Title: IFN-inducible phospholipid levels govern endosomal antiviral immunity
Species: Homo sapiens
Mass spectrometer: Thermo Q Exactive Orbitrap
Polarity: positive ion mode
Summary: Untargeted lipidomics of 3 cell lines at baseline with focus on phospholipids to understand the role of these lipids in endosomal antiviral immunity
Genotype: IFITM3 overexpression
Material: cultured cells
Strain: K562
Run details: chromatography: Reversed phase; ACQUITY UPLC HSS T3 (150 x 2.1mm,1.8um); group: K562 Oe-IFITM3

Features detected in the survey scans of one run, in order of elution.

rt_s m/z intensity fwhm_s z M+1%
564 216.0530 1.9e4 137 - -
564 913.5764 1.5e4 7 - -
564 159.0693 1.2e4 76 - -
564 265.2163 9.9e3 8 - -
564 254.9929 8.5e3 15 - -
565 177.0799 2.7e4 123 - -
565 168.1577 1.1e4 247 - -
565 143.1180 1.0e4 10 - -
565 244.1910 9.6e3 12 - -
565 211.0125 9.2e3 14 - -
565 167.0340 9.2e3 10 - -
566 155.1485 4.6e4 39 - -
566 158.0116 2.4e4 39 - -
566 203.0878 2.4e4 102 - -
566 369.3517 2.1e4 5 - -
566 532.9401 1.6e4 128 - -
566 236.0424 1.6e4 133 - -
566 165.9256 1.0e4 51 - -
566 153.1024 9.7e3 14 - -
567 200.0958 8.5e4 139 - -
567 448.9785 4.1e4 171 - -
567 141.1429 4.0e4 10 - -
567 464.9525 3.9e4 182 - -
567 806.5692 2.8e4 12 - -
567 127.1272 2.6e4 29 - -
567 521.3814 2.0e4 5 - -
567 169.1624 1.9e4 93 - -
567 129.1298 9.7e3 19 - -
567 270.0018 9.3e3 12 - -
567 286.9704 9.2e3 12 - -
567 614.9419 8.4e3 12 - -
568 141.9834 9.0e4 147 - -
568 516.4262 8.2e4 4 1 31
568 220.0277 3.6e4 123 - -
568 450.9367 1.7e4 150 - -
568 262.1501 1.4e4 92 - -
568 260.0065 1.4e4 83 - -
568 239.2005 9.4e3 11 - -
568 597.0106 8.5e3 5 - -
569 249.2669 1.2e4 9 - -
569 156.0787 1.1e4 7 - -
569 285.9756 9.2e3 10 - -
569 141.1025 9.2e3 5 - -
569 461.3624 5.6e4 11 1 35
569 810.5300 5.1e4 5 1 45
569 741.5300 2.2e4 6 1 42
569 184.0733 1.7e4 5 - -
569 519.4162 1.4e4 8 - -
569 820.5143 1.4e4 4 - -
569 744.5533 1.3e4 9 - -
569 483.3451 1.2e4 5 - -
569 259.0969 1.1e4 7 - -
569 223.1693 7.7e3 9 - -
571 706.5380 9.1e4 7 1 42
571 528.4990 2.1e4 6 - -
571 728.5205 1.8e4 4 - -
571 222.0650 1.3e4 64 - -
571 718.5377 1.2e4 9 - -
571 644.9326 1.1e4 7 - -
571 267.2319 1.0e4 7 - -
571 174.9568 9.6e3 56 - -
571 195.1382 7.6e3 8 - -
571 218.0701 7.8e4 144 - -
571 672.5412 5.0e4 12 1 39
571 277.1689 1.8e4 134 - -
571 677.4964 1.8e4 12 - -
571 258.1380 1.5e4 114 - -
571 425.3626 1.3e4 10 - -
571 133.1444 1.1e4 27 - -
571 399.3261 9.6e3 4 - -
572 279.1480 3.2e4 123 - -
572 764.5225 2.3e4 9 1 44
572 807.5720 1.3e4 7 - -
572 185.2013 9.9e3 149 - -
572 418.9890 9.8e3 10 - -
572 178.0034 9.2e3 63 - -
573 455.4096 4.8e4 5 - -
573 477.3918 4.6e4 5 - -
573 497.4567 1.2e4 6 - -
573 227.1754 1.1e4 6 - -
573 231.0752 9.6e3 46 - -
573 134.1441 9.1e3 10 - -
573 132.0961 9.0e3 16 - -
574 217.1113 5.6e4 148 - -
574 729.5905 2.9e4 6 - -
574 201.0992 9.2e3 9 - -
575 790.5596 3.7e4 26 - -
575 244.9540 2.0e4 97 - -
575 213.9663 1.2e4 23 - -
575 156.0421 1.1e4 6 - -
575 155.1338 1.1e4 12 - -
575 238.0104 9.7e3 11 - -
576 754.5355 4.0e4 8 1 47
576 220.0936 2.1e4 127 - -
576 159.0079 1.4e4 92 - -
576 186.1683 1.0e4 3 - -
576 270.0020 9.7e3 8 - -
576 155.9954 2.3e4 139 - -
576 502.4467 1.8e4 4 - -
576 215.0100 1.3e4 102 - -
